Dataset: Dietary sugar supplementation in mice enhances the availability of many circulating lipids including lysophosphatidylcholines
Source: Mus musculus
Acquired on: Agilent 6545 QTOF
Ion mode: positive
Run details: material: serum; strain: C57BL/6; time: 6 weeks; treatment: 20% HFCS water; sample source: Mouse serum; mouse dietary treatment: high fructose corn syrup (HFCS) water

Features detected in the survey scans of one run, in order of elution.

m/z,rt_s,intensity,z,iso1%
548.3,232,3.4e2,-,-
1159.5,232,5.3e2,1,82
742.3,233,1.1e3,1,34
617.4,233,8.8e2,1,48
424.3,233,7.0e2,-,-
619.4,233,3.3e2,-,-
554.3,234,3.5e2,-,-
485.4,235,1.6e3,-,-
655.3,235,1.2e3,1,34
562.4,235,9.2e2,1,39
756.4,235,3.2e2,-,-
300.3,236,3.9e2,-,-
440.9,236,3.4e2,-,-
742.4,236,6.2e2,-,-
488.4,236,6.2e2,-,-
258.3,236,6.0e2,-,-
848.5,236,3.3e2,-,-
423.3,237,1.1e3,-,-
568.4,237,4.4e2,-,-
482.3,239,1.3e3,-,-
258.3,239,9.2e2,-,-
239.2,240,3.9e2,-,-
1092.2,240,3.4e2,-,-
444.3,240,3.9e2,-,-
718.3,241,1.7e3,-,-
1039.7,241,4.4e2,-,-
916.2,241,3.7e2,-,-
558.3,241,3.3e2,-,-
459.5,241,3.3e2,-,-
258.3,241,6.7e2,-,-
546.9,241,3.7e2,-,-
1135.5,241,3.3e2,-,-
502.3,241,9.0e2,-,-
397.3,242,1.5e3,-,-
524.3,242,7.7e2,-,-
740.3,242,4.2e2,-,-
401.3,242,6.3e2,-,-
372.3,242,5.4e2,-,-
848.5,242,3.5e2,-,-
719.3,243,7.1e2,-,-
466.4,244,4.5e2,-,-
503.3,245,8.3e2,-,-
804.5,245,3.5e2,-,-
524.3,245,5.3e2,-,-
534.3,247,1.3e3,-,-
850.5,247,4.3e2,-,-
425.8,247,4.1e2,-,-
474.1,248,5.0e2,-,-
447.2,248,1.1e3,-,-
548.3,248,8.3e2,1,44
422.4,248,7.7e2,-,-
357.3,248,4.4e2,-,-
258.3,249,5.9e2,-,-
535.3,249,4.7e2,-,-
464.2,249,4.7e2,-,-
412.9,249,3.4e2,-,-
480.3,250,4.7e2,-,-
942.6,250,4.1e2,-,-
1474.7,251,3.4e2,-,-
480.8,252,3.7e2,-,-
308.3,252,6.1e2,-,-
298.3,252,3.8e2,-,-
480.3,253,5.2e2,-,-
478.3,253,1.6e3,1,40
899.6,253,3.3e2,-,-
898.6,255,6.0e2,-,-
233.2,255,4.6e2,-,-
854.6,258,9.5e2,-,-
458.3,258,4.4e2,-,-
247.2,258,6.4e2,-,-
661.9,258,5.4e2,-,-
683.4,258,4.6e2,-,-
683.9,259,4.6e2,-,-
661.4,259,6.2e2,-,-
855.6,259,4.4e2,-,-
810.6,260,1.3e3,1,46
284.3,260,8.7e2,-,-
501.4,261,3.7e2,-,-
640.4,261,4.0e2,-,-
588.8,262,3.5e2,-,-
302.3,262,5.2e2,-,-
412.9,263,3.9e2,-,-
508.3,263,1.9e3,1,34
572.9,263,1.8e3,-,-
639.4,263,7.4e2,-,-
456.2,263,5.7e2,-,-
543.4,263,5.5e2,-,-
327.1,264,5.9e2,-,-
639.9,264,5.8e2,-,-
1320.7,264,5.1e2,-,-
716.4,264,3.8e2,-,-
214.9,264,3.4e2,-,-
529.4,265,1.7e3,1,31
1474.7,265,4.0e2,-,-
390.9,265,3.2e2,-,-
617.4,265,9.3e2,-,-
515.4,266,1.2e3,-,-
431.2,266,4.3e2,-,-
326.4,266,1.5e3,-,-
732.5,266,4.2e2,-,-
617.9,267,8.1e2,-,-
543.5,267,6.8e2,-,-
1496.6,267,3.8e2,-,-
689.5,267,3.7e2,-,-
766.5,267,1.6e3,1,50
395.3,267,5.1e2,-,-
330.3,268,1.3e3,1,24
595.4,268,1.0e3,-,-
516.4,268,4.3e2,-,-
688.5,268,9.0e2,-,-
265.3,268,5.0e2,-,-
990.7,269,3.3e2,-,-
354.3,269,1.3e3,1,34
473.5,269,6.8e2,-,-
337.3,269,6.3e2,-,-
416.4,269,5.7e2,-,-
394.3,270,1.3e3,-,-
518.3,270,6.0e2,-,-
596.4,270,5.6e2,-,-
645.5,270,5.5e2,-,-
327.4,270,4.3e2,-,-
459.5,271,1.4e3,1,38
336.3,271,4.0e2,-,-
595.9,272,8.5e2,-,-
1128.7,272,4.6e2,-,-
290.2,272,4.0e2,-,-
723.5,273,9.3e2,1,29
573.4,274,1.3e3,-,-
1129.7,274,3.2e2,-,-
644.5,274,1.7e3,-,-
287.2,274,5.3e2,-,-
286.3,275,3.5e2,-,-
293.3,275,3.1e2,-,-
533.3,275,1.7e3,-,-
573.9,275,8.1e2,-,-
370.1,275,5.5e2,-,-
456.2,275,4.6e2,-,-
574.4,276,3.5e2,-,-
704.9,276,3.1e2,-,-
250.1,277,6.5e2,-,-
534.3,277,6.5e2,-,-
588.8,277,3.4e2,-,-
562.3,277,1.7e3,1,48
551.3,277,1.1e3,-,-
383.1,277,8.3e2,-,-
579.3,277,5.8e2,-,-
656.3,278,5.3e2,-,-
601.5,278,7.6e2,-,-
744.3,278,4.0e2,-,-
551.8,279,8.0e2,-,-
293.1,279,6.4e2,-,-
228.2,279,4.7e2,-,-
370.2,279,1.0e3,-,-
655.3,280,1.2e3,-,-
1084.7,280,6.6e2,1,77
1144.7,280,5.4e2,-,-
672.4,280,4.3e2,-,-
814.8,280,3.4e2,-,-
635.5,281,1.1e3,1,24
513.4,281,4.3e2,-,-
529.4,281,4.3e2,-,-
283.3,282,6.8e2,-,-
279.3,282,6.1e2,-,-
1276.7,283,3.7e2,-,-
748.8,283,1.2e3,-,-
400.3,283,5.2e2,-,-
302.3,283,3.9e2,-,-
716.4,283,3.5e2,-,-
1342.7,283,3.2e2,-,-
529.3,284,8.9e2,-,-
1040.6,284,1.1e3,1,63
390.9,284,3.4e2,-,-
279.3,285,1.1e3,-,-
454.3,285,9.1e2,-,-
557.4,285,8.3e2,-,-
792.8,286,7.5e2,-,-
529.8,286,5.9e2,-,-
591.4,286,1.1e3,1,26
507.3,287,6.7e2,-,-
425.2,287,4.3e2,-,-
327.2,287,3.7e2,-,-
996.6,288,1.5e3,1,63
313.3,289,4.2e2,-,-
504.3,290,4.3e2,-,-
499.3,290,3.8e2,-,-
515.4,290,3.5e2,-,-
596.4,290,4.2e2,-,-
507.8,290,4.1e2,-,-
953.6,292,1.1e3,-,-
1276.7,292,3.5e2,-,-
694.3,293,1.7e3,1,29
952.6,294,1.9e3,-,-
478.3,294,8.0e2,-,-
343.3,294,4.4e2,-,-
892.2,294,4.3e2,-,-
954.6,294,4.3e2,-,-
258.1,295,3.6e2,-,-
716.3,295,4.6e2,-,-
519.3,296,1.3e3,-,-
910.6,297,4.6e2,-,-
1068.2,297,3.5e2,-,-
412.9,297,3.1e2,-,-
503.4,299,7.4e2,-,-
547.4,300,3.8e2,-,-
760.5,303,5.2e2,-,-
866.5,303,5.2e2,-,-
459.4,303,3.9e2,-,-
892.5,303,3.6e2,-,-
284.3,304,5.7e2,-,-
424.4,304,2.0e3,1,32
521.3,304,4.0e2,-,-
580.4,305,1.1e3,1,32
458.3,305,1.3e3,-,-
902.8,305,3.8e2,-,-
990.7,305,3.7e2,-,-
814.8,305,3.3e2,-,-
363.3,306,4.9e2,-,-
429.3,306,4.6e2,-,-
257.3,306,4.6e2,-,-
1298.7,306,3.9e2,-,-
412.9,306,3.8e2,-,-
407.3,306,3.5e2,-,-
748.8,307,9.9e2,-,-
239.1,307,5.8e2,-,-
390.9,307,3.3e2,-,-
286.3,308,5.1e2,-,-
256.3,309,2.0e3,-,-
414.3,309,5.5e2,-,-
688.5,309,4.4e2,-,-
746.6,309,4.2e2,-,-
380.3,310,1.1e3,-,-
563.6,310,4.4e2,-,-
652.2,310,3.2e2,-,-
820.5,311,2.0e3,1,48
476.3,311,6.5e2,-,-
195.1,312,5.4e2,-,-
313.3,312,5.0e2,-,-
792.8,313,6.2e2,-,-
644.5,313,6.1e2,-,-
151.1,313,3.8e2,-,-
594.4,314,9.2e2,-,-
482.3,314,3.7e2,-,-
312.3,314,8.9e2,-,-
480.3,314,4.0e2,-,-
263.2,314,3.3e2,-,-
283.3,315,1.1e3,-,-
528.4,315,3.5e2,-,-
638.8,315,3.5e2,-,-
672.4,315,3.8e2,-,-
321.2,316,2.0e3,1,23
776.5,316,1.8e3,1,55
573.4,317,5.0e2,-,-
703.5,317,3.7e2,-,-
526.4,318,3.2e2,-,-
299.3,318,6.0e2,-,-
253.3,318,4.7e2,-,-
616.5,318,3.2e2,-,-
572.4,319,9.7e2,-,-
702.5,319,8.6e2,-,-
600.5,319,8.8e2,1,34
462.4,319,4.6e2,-,-
659.5,320,6.6e2,-,-
504.3,320,5.3e2,-,-
892.5,320,3.8e2,-,-
184.1,321,1.7e3,-,-
545.3,321,1.3e3,-,-
918.2,321,3.8e2,-,-
732.4,321,1.2e3,-,-
742.3,321,5.1e2,-,-
484.4,322,3.9e2,-,-
720.3,322,1.8e3,1,29
412.4,322,3.5e2,-,-
658.5,323,1.6e3,-,-
293.3,323,1.6e3,-,-
614.5,324,2.0e3,-,-
733.5,324,6.5e2,-,-
548.4,324,4.4e2,-,-
294.3,325,3.8e2,-,-
283.3,326,1.0e3,-,-
557.4,327,4.6e2,-,-
748.8,327,9.3e2,-,-
689.4,328,5.9e2,-,-
556.4,329,1.1e3,-,-
688.4,329,8.1e2,-,-
540.4,330,5.6e2,-,-
257.3,331,3.3e2,-,-
279.3,331,5.1e2,-,-
513.4,331,3.6e2,-,-
615.5,332,7.9e2,-,-
328.4,333,1.1e3,-,-
990.7,333,3.9e2,-,-
512.4,334,1.4e3,-,-
571.5,334,8.6e2,-,-
434.8,334,3.1e2,-,-
748.8,335,1.1e3,-,-
1320.7,335,4.4e2,-,-
482.4,335,1.4e3,-,-
283.3,335,1.2e3,-,-
644.4,335,5.7e2,-,-
329.4,335,4.5e2,-,-
527.4,336,1.0e3,-,-
600.5,336,3.2e2,-,-
360.4,336,9.0e2,-,-
513.4,337,3.7e2,-,-
307.3,337,3.3e2,-,-
263.2,337,3.2e2,-,-
588.8,338,3.7e2,-,-
480.3,338,2.0e3,1,24
322.2,338,4.8e2,-,-
1298.7,340,4.0e2,-,-
484.4,340,4.0e2,-,-
480.3,341,5.2e2,-,-
468.4,341,1.1e3,-,-
515.4,341,3.5e2,-,-
528.4,342,3.4e2,-,-
242.2,342,5.3e2,-,-
257.3,343,4.2e2,-,-
469.4,343,4.1e2,-,-
952.6,343,3.6e2,-,-
620.4,343,3.6e2,-,-
902.8,343,3.3e2,-,-
638.8,344,4.9e2,-,-
424.4,344,9.1e2,-,-
556.4,344,4.8e2,-,-
510.4,345,8.9e2,-,-
483.4,345,8.4e2,-,-
336.3,346,1.1e3,-,-
286.3,347,5.0e2,-,-
716.4,347,4.4e2,-,-
281.2,347,1.4e3,-,-
908.6,347,3.6e2,-,-
610.8,347,3.4e2,-,-
314.2,348,1.4e3,1,23
239.1,348,3.8e2,-,-
512.4,348,6.8e2,-,-
321.2,349,2.1e3,1,27
293.3,349,1.3e3,-,-
439.4,349,5.4e2,-,-
263.2,349,4.4e2,-,-
465.4,350,4.0e2,-,-
299.3,351,4.8e2,-,-
443.3,351,5.0e2,-,-
421.4,351,4.8e2,-,-
314.3,352,4.1e2,-,-
908.6,353,3.3e2,-,-
380.3,354,3.9e2,-,-
515.4,354,3.4e2,-,-
672.4,355,3.8e2,-,-
464.4,356,4.2e2,-,-
394.4,357,1.1e3,-,-
468.4,357,8.9e2,-,-
412.9,357,4.3e2,-,-
484.4,358,3.2e2,-,-
342.4,359,3.2e2,-,-
338.4,359,6.2e2,-,-
510.4,360,1.8e3,1,30
438.4,360,1.7e3,-,-
328.4,361,1.2e3,-,-
321.2,363,5.7e2,-,-
329.4,363,4.1e2,-,-
310.3,364,1.4e3,1,33
616.5,364,3.4e2,-,-
424.4,365,8.4e2,-,-
439.4,365,4.3e2,-,-
434.8,366,3.3e2,-,-
350.3,367,4.7e2,-,-
528.4,368,4.0e2,-,-
702.5,369,5.3e2,-,-
908.6,369,4.3e2,-,-
543.3,369,3.5e2,-,-
770.8,369,1.0e3,-,-
363.3,369,6.3e2,-,-
952.6,370,3.6e2,-,-
786.8,371,3.2e2,-,-
377.3,371,1.0e3,-,-
380.3,372,8.1e2,-,-
455.5,372,7.8e2,-,-
398.4,372,5.6e2,-,-
333.3,373,5.6e2,-,-
390.9,373,3.2e2,-,-
376.3,374,1.7e3,-,-
441.4,374,1.6e3,1,38
658.5,374,9.9e2,-,-
298.3,374,6.4e2,-,-
220.2,375,7.2e2,-,-
572.4,377,3.5e2,-,-
508.4,378,9.8e2,1,40
319.3,378,8.5e2,-,-
434.8,378,3.3e2,-,-
792.8,378,7.6e2,-,-
892.5,378,4.6e2,-,-
659.5,379,4.7e2,-,-
440.4,380,5.1e2,-,-
358.4,380,4.5e2,-,-
489.2,381,8.2e2,-,-
506.2,381,5.5e2,-,-
536.4,382,4.4e2,-,-
321.2,383,7.7e2,-,-
434.2,383,4.8e2,-,-
484.4,383,3.3e2,-,-
